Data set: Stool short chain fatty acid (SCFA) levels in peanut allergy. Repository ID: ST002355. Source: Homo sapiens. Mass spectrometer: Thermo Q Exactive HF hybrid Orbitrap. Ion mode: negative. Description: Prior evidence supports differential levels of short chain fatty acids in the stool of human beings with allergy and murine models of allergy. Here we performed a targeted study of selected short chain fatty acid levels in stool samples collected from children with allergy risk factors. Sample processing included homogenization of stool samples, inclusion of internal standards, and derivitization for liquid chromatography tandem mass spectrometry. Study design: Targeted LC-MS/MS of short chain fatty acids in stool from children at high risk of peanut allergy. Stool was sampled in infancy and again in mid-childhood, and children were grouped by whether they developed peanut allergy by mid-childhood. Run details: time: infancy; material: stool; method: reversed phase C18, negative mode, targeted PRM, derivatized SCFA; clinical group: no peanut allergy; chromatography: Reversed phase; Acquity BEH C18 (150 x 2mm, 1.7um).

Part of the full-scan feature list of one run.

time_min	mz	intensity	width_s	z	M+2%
9.76	268.1055	6.1e4	4	-	-
9.76	251.0687	6.0e4	19	-	-
9.76	352.1280	5.3e4	8	-	-
9.76	300.1105	5.1e4	10	-	-
9.76	378.1437	4.8e4	16	-	-
9.76	180.0884	4.7e4	15	-	-
9.76	358.1274	4.6e4	5	-	-
9.77	271.0952	2.4e5	39	-	-
9.77	331.1164	7.0e4	52	-	-
9.77	381.1434	5.4e4	12	-	-
9.77	210.0518	5.2e4	16	-	-
9.78	156.0406	8.5e4	31	-	-
9.78	356.1480	4.7e4	16	-	-
9.79	319.1064	5.3e4	3	-	-
9.79	202.0815	4.7e4	24	-	-
9.79	174.0301	6.1e4	8	-	-
9.79	251.0901	5.1e4	6	-	-
9.81	163.0253	5.8e4	6	-	-
9.81	154.0249	5.2e4	5	-	-
9.81	165.0298	4.9e4	12	-	-
9.81	264.0741	4.8e4	4	-	-
9.82	297.1531	1.3e5	60	-	-
9.82	203.9385	7.5e4	9	-	-
9.84	229.0921	5.0e4	3	-	-
9.84	161.0559	4.7e4	11	-	-
9.85	187.0734	1.1e5	3	-	-
9.86	184.0278	6.0e4	86	-	-
9.86	185.0577	5.8e4	11	-	-
9.87	302.1261	4.7e4	9	-	-
9.89	277.0095	4.6e4	8	-	-
9.90	187.0734	1.1e5	2	-	-
9.90	216.0776	4.9e4	45	-	-
9.91	304.1166	7.7e4	17	-	-
9.91	177.0663	4.8e4	15	-	-
9.91	357.1433	4.8e4	9	-	-
9.93	185.0568	6.1e4	39	-	-
9.93	354.1325	5.8e4	13	-	-
9.93	262.0849	5.5e4	16	-	-
9.93	264.0741	5.2e4	8	-	-
9.93	170.0352	4.7e4	3	-	-
